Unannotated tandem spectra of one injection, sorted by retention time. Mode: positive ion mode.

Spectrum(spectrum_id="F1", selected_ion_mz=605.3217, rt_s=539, mz_array=[100.1117,130.9360,170.9683,172.9695,177.0918,181.0436,194.9255,213.0167,603.4559], intensity_array=[0.05,0.04,1.00,0.06,0.05,0.53,0.06,0.20,0.06])

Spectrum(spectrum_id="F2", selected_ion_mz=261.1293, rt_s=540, mz_array=[187.1076,198.0614,214.2443,216.1486,261.1313], intensity_array=[0.11,0.06,0.09,0.12,1.00])

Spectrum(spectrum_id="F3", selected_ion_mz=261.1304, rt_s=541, mz_array=[137.0859,147.0774,149.0289,161.0958,184.0991,184.1198,189.0966,207.0877,215.0811,261.1294], intensity_array=[0.08,0.12,0.06,0.11,0.10,0.11,0.05,0.07,0.07,1.00])

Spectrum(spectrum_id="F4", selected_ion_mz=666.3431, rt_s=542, mz_array=[189.1260,217.1522,247.2080,351.2685,352.2689,356.1212,499.3564,610.2785,664.4821,666.3432], intensity_array=[0.09,0.08,0.07,1.00,0.20,0.11,0.07,0.14,0.10,0.44])

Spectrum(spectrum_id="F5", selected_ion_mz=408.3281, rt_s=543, mz_array=[95.0836,104.0621,105.0717,107.0858,135.0266,137.0412,153.0347,226.1282,249.2677,406.3193], intensity_array=[0.23,0.10,0.14,0.14,0.23,1.00,0.10,0.11,0.11,0.14])

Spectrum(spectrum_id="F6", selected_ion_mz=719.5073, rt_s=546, mz_array=[195.0015,327.0789,453.2173,467.2390,523.4734,579.3661,593.3746,594.3782,717.4805,719.5003], intensity_array=[0.89,0.25,0.21,0.11,0.11,0.29,0.29,0.11,0.09,1.00])

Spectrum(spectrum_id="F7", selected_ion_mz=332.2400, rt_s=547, mz_array=[117.0609,125.0594,136.0170,149.0266,150.0376,162.0336,220.8802,233.0976,250.1680,332.2392], intensity_array=[0.07,0.07,0.10,0.13,0.12,0.08,0.05,0.04,0.04,1.00])

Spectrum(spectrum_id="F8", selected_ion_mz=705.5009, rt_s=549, mz_array=[306.1382,327.0800,453.2131,454.2302,482.2741,563.5067,579.3567,580.3714,594.4091,705.4984], intensity_array=[0.13,0.26,1.00,0.19,0.14,0.14,0.60,0.31,0.25,0.59])

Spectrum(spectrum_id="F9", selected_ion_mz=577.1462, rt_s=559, mz_array=[173.1300,187.1110,215.1790,243.1744,251.0460,354.0945,410.1612,411.1652,412.1596,577.1508], intensity_array=[0.13,0.75,0.18,0.54,0.12,0.22,1.00,0.33,0.15,0.17])

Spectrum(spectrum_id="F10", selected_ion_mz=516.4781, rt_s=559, mz_array=[182.1874,251.0473,252.2361,280.2654,310.3101,311.3143,362.3373,446.4365,447.4399,516.4783], intensity_array=[0.25,0.49,0.24,0.14,0.69,0.13,0.18,1.00,0.43,0.13])

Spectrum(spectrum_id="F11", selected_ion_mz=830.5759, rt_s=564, mz_array=[306.1693,334.1643,335.1690,352.1765,353.1710,496.3613,658.4463,770.5563,828.4701,830.5746], intensity_array=[0.04,0.12,0.07,0.05,0.05,0.04,0.07,0.15,0.04,1.00])

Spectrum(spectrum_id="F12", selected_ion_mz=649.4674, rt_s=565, mz_array=[191.1392,213.0764,425.2121,477.3195,535.3240,537.3434,589.4429,590.4464,647.4565,649.4630], intensity_array=[0.09,0.34,0.08,0.19,0.21,0.16,0.14,0.12,0.34,1.00])

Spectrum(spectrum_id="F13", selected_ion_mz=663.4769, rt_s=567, mz_array=[135.1153,149.1311,163.1458,173.1295,177.1628,187.0737,225.0905,251.1079,661.4657,663.4778], intensity_array=[0.53,0.54,0.69,0.55,0.41,0.88,0.75,1.00,0.41,0.56])

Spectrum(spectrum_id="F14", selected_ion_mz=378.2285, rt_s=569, mz_array=[124.0212,141.9889,153.1253,167.9927,169.9916,280.2095,316.9324,331.0925], intensity_array=[0.05,0.04,0.06,1.00,0.08,0.04,0.06,0.04])

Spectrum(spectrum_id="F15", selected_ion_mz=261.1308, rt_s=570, mz_array=[111.0912,144.0846,149.0575,190.0984,217.1422,259.1096,259.1713,261.1330], intensity_array=[0.06,0.12,0.14,0.12,0.09,0.07,0.13,1.00])

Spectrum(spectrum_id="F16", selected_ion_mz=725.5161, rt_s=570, mz_array=[244.1366,280.1538,299.2578,308.1493,309.1552,310.1545,483.2901,484.2936,723.4559,725.5148], intensity_array=[0.06,0.06,0.06,0.14,0.05,0.04,0.28,0.10,0.05,1.00])

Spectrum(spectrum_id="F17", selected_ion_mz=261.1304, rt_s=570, mz_array=[121.1027,131.0717,143.0547,160.1098,169.0914,203.1148,209.9387,231.1242,259.1251,261.1324], intensity_array=[0.09,0.14,0.18,0.15,0.08,0.14,0.10,0.12,0.09,1.00])

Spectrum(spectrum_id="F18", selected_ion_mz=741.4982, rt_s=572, mz_array=[198.9732,523.4738,575.4272,576.4375,632.4169,684.5253,739.4390,739.4877,739.5627,741.4936], intensity_array=[0.16,0.15,0.12,0.09,0.09,0.09,0.09,0.12,0.10,1.00])

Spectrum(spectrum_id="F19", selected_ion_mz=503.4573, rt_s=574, mz_array=[131.0845,136.0189,167.9926,168.9973,169.9905,284.2925,414.3732], intensity_array=[0.22,0.04,1.00,0.16,0.11,0.10,0.09])

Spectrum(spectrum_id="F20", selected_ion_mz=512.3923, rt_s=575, mz_array=[129.0694,137.0417,138.0451,147.1106,163.0620,164.0607,207.1148,208.1183,241.1046,463.2401], intensity_array=[0.52,0.27,0.21,0.14,0.19,0.15,1.00,0.28,0.24,0.14])

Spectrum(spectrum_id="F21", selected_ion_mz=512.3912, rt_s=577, mz_array=[105.0337,129.0702,137.0418,138.0467,207.1158,208.1246,241.1050,254.2433,469.3765,483.3766], intensity_array=[0.29,0.48,0.83,0.24,1.00,0.22,0.18,0.20,0.15,0.27])

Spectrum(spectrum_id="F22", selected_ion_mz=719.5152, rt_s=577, mz_array=[195.0008,327.0753,453.2209,467.2296,523.4733,579.3557,593.3727,594.3768,717.4683,719.5157], intensity_array=[1.00,0.13,0.14,0.14,0.10,0.15,0.24,0.08,0.10,0.35])

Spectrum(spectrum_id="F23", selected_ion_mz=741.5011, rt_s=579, mz_array=[173.1291,198.9718,476.2318,480.3195,523.4544,575.4332,595.7281,739.4506,739.5687,741.5012], intensity_array=[0.05,0.15,0.04,0.04,0.05,0.04,0.04,0.20,0.04,1.00])

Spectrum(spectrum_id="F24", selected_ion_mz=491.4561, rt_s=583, mz_array=[98.9897,111.1154,167.9972,284.2941,285.2963,325.8133,366.3291,366.3679,367.3774,368.3711], intensity_array=[0.06,0.06,0.08,1.00,0.21,0.09,0.08,0.73,0.25,0.08])

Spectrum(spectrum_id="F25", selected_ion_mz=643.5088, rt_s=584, mz_array=[177.0879,178.0866,193.1177,194.1182,265.1798,337.2314,338.2359,497.3787,498.3820,504.2775], intensity_array=[1.00,0.08,0.72,0.10,0.14,0.51,0.10,0.19,0.14,0.10])

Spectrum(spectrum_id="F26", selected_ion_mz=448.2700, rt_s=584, mz_array=[135.0035,135.9961,167.9924,169.0841,169.9905,198.1871,258.0796,445.2475,445.2773,448.2696], intensity_array=[0.09,0.08,1.00,0.07,0.12,0.07,0.09,0.06,0.06,0.30])

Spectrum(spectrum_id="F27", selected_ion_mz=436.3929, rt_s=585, mz_array=[134.0874,148.1157,167.9984,303.2976,364.2804,415.3901,418.3335,434.3666,434.4348,436.3942], intensity_array=[0.04,0.05,0.05,0.04,0.05,0.06,0.06,0.06,0.12,1.00])

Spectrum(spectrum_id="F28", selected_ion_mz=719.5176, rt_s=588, mz_array=[327.0817,453.2225,454.2228,467.2402,579.3694,580.3631,593.3774,594.3856,717.4758,719.5118], intensity_array=[0.57,0.46,0.33,0.35,0.35,0.27,0.40,0.37,0.15,1.00])

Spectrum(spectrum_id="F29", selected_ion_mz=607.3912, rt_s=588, mz_array=[121.0940,251.0430,303.2198,327.0786,397.1551,398.1607,467.2332,468.2471,537.3105,538.3206], intensity_array=[0.11,0.11,0.10,0.53,0.68,0.23,0.88,0.21,1.00,0.60])

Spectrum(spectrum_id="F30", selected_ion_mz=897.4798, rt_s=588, mz_array=[163.1153,415.1738,563.2316,564.2222,565.2394,619.2894,620.2927,675.3488,676.3480,711.2827], intensity_array=[0.17,0.25,1.00,0.21,0.12,0.72,0.27,0.39,0.27,0.12])

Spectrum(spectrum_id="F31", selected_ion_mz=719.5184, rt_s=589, mz_array=[195.0034,327.0765,453.2201,454.2188,467.2393,579.3581,580.3605,593.3762,594.3860,719.5142], intensity_array=[1.00,0.55,0.38,0.16,0.17,0.27,0.18,0.39,0.22,0.86])

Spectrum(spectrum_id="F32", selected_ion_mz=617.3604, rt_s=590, mz_array=[187.0341,219.1726,333.1175,336.1166,351.1235,362.3418,419.3792,475.1664,615.3615,615.5229], intensity_array=[0.15,1.00,0.32,0.19,0.40,0.16,0.19,0.19,0.31,0.17])

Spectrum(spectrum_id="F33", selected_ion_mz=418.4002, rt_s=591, mz_array=[148.1095,168.0018,171.1305,215.1391,303.0048,310.3206,318.1706,401.2101,416.4244,418.3971], intensity_array=[0.11,0.16,0.09,0.15,0.11,0.06,0.08,0.12,0.06,1.00])

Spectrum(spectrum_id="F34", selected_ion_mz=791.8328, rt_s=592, mz_array=[122.1098,184.0747,207.2103,234.9935,264.9648,348.1803,396.4177,397.4213,733.5292,789.5457], intensity_array=[0.09,0.08,0.09,0.08,0.08,0.08,1.00,0.32,0.09,0.11])

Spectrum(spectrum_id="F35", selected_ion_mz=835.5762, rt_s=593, mz_array=[170.9695,173.1161,177.1166,215.1662,303.2281,336.2961,523.4655,833.8468,833.8821,835.5767], intensity_array=[0.04,0.06,0.06,0.06,0.04,0.04,0.04,0.04,0.04,1.00])

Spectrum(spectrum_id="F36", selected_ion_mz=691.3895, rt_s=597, mz_array=[189.1627,400.8064,523.4811,575.5012,577.3731,578.3903,612.3359,615.4272,689.5021,691.3889], intensity_array=[0.05,0.04,0.10,0.04,0.14,0.06,0.05,0.04,0.75,1.00])

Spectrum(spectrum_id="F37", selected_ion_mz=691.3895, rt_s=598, mz_array=[152.0796,299.2560,465.2458,466.2497,523.4821,577.3697,578.3704,689.4388,689.4945,691.3881], intensity_array=[0.03,0.03,0.05,0.05,0.05,0.10,0.07,0.07,0.51,1.00])

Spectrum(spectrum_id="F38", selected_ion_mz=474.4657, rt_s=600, mz_array=[97.0891,109.0982,154.1241,158.1118,167.9939,392.3941,407.0441,471.3213,472.4831,474.4643], intensity_array=[0.09,0.08,0.10,0.07,1.00,0.10,0.08,0.07,0.13,0.11])

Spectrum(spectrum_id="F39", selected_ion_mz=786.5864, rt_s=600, mz_array=[184.0728,299.2535,327.2929,551.5115,674.4539,675.4740,743.4971,784.5643,785.0623,786.5862], intensity_array=[0.06,0.06,0.05,0.05,0.05,0.05,0.04,0.13,0.05,1.00])

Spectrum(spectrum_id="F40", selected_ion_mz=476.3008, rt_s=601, mz_array=[95.0874,114.0946,121.1034,124.0841,167.9922,168.9953,169.9881,186.1057,217.2051,474.4198], intensity_array=[0.11,0.07,0.13,0.08,1.00,0.10,0.07,0.06,0.07,0.06])

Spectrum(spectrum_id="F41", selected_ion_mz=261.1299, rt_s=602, mz_array=[167.0701,185.0357,217.1130,230.8809,261.1274], intensity_array=[0.07,0.11,0.08,0.06,1.00])

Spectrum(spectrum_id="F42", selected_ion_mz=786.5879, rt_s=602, mz_array=[126.0571,195.0008,204.0840,316.1554,327.2943,562.3491,674.4618,783.5795,784.5829,786.5964], intensity_array=[0.06,0.06,0.17,0.06,0.07,0.06,0.28,0.10,0.23,1.00])

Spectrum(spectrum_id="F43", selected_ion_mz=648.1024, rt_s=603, mz_array=[125.0790,158.1257,363.3438,457.3024,516.3052,563.3622,612.3873,645.5002,645.7410,648.1002], intensity_array=[0.07,0.08,0.06,0.06,0.08,0.07,0.07,0.07,0.06,1.00])

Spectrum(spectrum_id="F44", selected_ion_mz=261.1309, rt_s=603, mz_array=[106.0624,135.9772,139.9760,184.0885,220.1318,221.1310,259.1337,261.1299], intensity_array=[0.14,0.10,0.10,0.11,0.11,0.10,0.10,1.00])

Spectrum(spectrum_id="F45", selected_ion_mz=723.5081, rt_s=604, mz_array=[159.1181,417.1868,443.1973,555.2447,583.3537,584.3585,593.3635,610.7552,720.5437,723.5037], intensity_array=[0.09,0.07,0.10,0.06,0.28,0.13,0.10,0.06,0.13,1.00])

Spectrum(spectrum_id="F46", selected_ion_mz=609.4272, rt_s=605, mz_array=[209.1202,210.1259,237.1108,247.2036,247.2402,247.2737,248.2059,273.1285,607.3483,609.4227], intensity_array=[0.06,0.06,0.20,0.12,0.06,0.06,0.06,0.06,0.06,1.00])

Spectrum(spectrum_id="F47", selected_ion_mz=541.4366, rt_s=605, mz_array=[127.0967,141.0929,192.1444,259.2276,261.1188,401.2784,402.2758,505.2113,539.4130,541.4397], intensity_array=[0.18,0.19,0.21,0.19,0.27,0.52,0.52,0.18,0.19,1.00])

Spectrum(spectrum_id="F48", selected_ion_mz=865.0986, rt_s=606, mz_array=[199.0403,259.2466,372.2547,819.5405,819.5731,821.4325,861.5864,862.5865,862.6360,865.1036], intensity_array=[0.06,0.05,0.06,0.06,0.05,0.05,0.11,0.05,0.05,1.00])

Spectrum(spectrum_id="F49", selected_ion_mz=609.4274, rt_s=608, mz_array=[124.0902,191.1460,247.1389,247.2073,248.2089,310.2257,509.4539,581.4457,607.3859,609.4286], intensity_array=[0.03,0.03,0.03,0.12,0.04,0.03,0.04,0.03,0.05,1.00])

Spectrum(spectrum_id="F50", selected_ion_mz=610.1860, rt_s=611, mz_array=[147.0645,221.0836,239.0972,267.0006,281.0519,285.0094,299.0628,355.0690,356.0695,400.9836], intensity_array=[0.19,0.24,0.25,0.25,0.25,0.26,0.35,1.00,0.37,0.20])

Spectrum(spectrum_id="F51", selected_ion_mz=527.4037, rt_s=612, mz_array=[149.1459,223.0755,278.1161,285.1708,285.2209,287.1944,288.2006,428.1531,502.9897,527.3977], intensity_array=[0.10,0.12,0.11,0.20,0.13,1.00,0.34,0.10,0.10,0.58])

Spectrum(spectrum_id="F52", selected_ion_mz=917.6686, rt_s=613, mz_array=[110.0153,134.0198,233.0523,307.2644,436.1249,718.4619,853.5928,913.7115,915.6163,917.6694], intensity_array=[0.04,0.05,0.04,0.07,0.04,0.08,0.05,0.04,0.04,1.00])

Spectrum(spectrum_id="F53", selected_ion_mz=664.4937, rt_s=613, mz_array=[171.0429,189.1826,194.1216,201.1636,209.1183,259.2449,336.2059,351.2461,521.3126,662.4233], intensity_array=[0.64,0.80,1.00,0.64,0.63,0.77,0.66,0.69,0.62,0.73])

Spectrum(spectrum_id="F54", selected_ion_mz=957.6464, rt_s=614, mz_array=[109.1047,170.9774,289.2520,366.1210,475.2893,645.3683,646.3670,655.2413,716.4280,957.6553], intensity_array=[0.07,0.07,0.11,0.07,0.07,0.15,0.09,0.07,0.07,1.00])

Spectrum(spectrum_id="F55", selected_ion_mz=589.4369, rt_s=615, mz_array=[109.1037,167.9946,283.2587,309.1218,449.2751,450.3001,456.2395,587.5134,587.5454,589.4408], intensity_array=[0.30,0.28,0.17,0.34,1.00,0.16,0.16,0.24,0.22,0.73])

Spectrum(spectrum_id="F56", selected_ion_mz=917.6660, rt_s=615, mz_array=[305.2177,306.2552,330.8593,406.1218,415.1375,567.3011,739.1243,915.5728,916.0620,917.6719], intensity_array=[0.07,0.05,0.06,0.04,0.05,0.05,0.06,0.04,0.06,1.00])

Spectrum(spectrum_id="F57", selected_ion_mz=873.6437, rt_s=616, mz_array=[147.9525,207.1415,308.2692,312.2113,364.9029,412.2341,743.4334,819.8352,871.7042,873.6433], intensity_array=[0.03,0.03,0.03,0.02,0.03,0.03,0.04,0.02,0.04,1.00])

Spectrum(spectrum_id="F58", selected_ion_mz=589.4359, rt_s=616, mz_array=[123.1173,173.0177,198.9996,220.0628,253.0607,309.1229,370.2272,449.2786,523.4147,589.4412], intensity_array=[0.26,0.26,0.15,0.15,0.20,0.34,0.16,0.73,0.16,1.00])

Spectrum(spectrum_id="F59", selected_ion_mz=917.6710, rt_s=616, mz_array=[117.0711,300.2712,516.3549,523.4706,639.3954,677.4901,915.5891,915.6371,916.0203,917.6730], intensity_array=[0.07,0.07,0.09,0.09,0.07,0.07,0.11,0.08,0.07,1.00])

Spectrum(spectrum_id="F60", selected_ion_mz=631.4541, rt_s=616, mz_array=[449.2749,449.3101,563.4057,563.4634,564.4689,565.4688,589.4378,590.4293,622.0327,629.4500], intensity_array=[0.16,0.09,0.09,1.00,0.31,0.09,0.34,0.08,0.07,0.51])

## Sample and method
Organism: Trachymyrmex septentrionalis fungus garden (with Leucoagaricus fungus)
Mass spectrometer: maXis
Sample: material: fungus garden; extract: dichloromethane-methanol 2:1; health: healthy; method: UPLC C18 reversed phase, maXis Q-TOF, ESI positive; latitude and longitude as deposited: 34.92 N, 79.35 W; setting: North Carolina (colony collection site)
Data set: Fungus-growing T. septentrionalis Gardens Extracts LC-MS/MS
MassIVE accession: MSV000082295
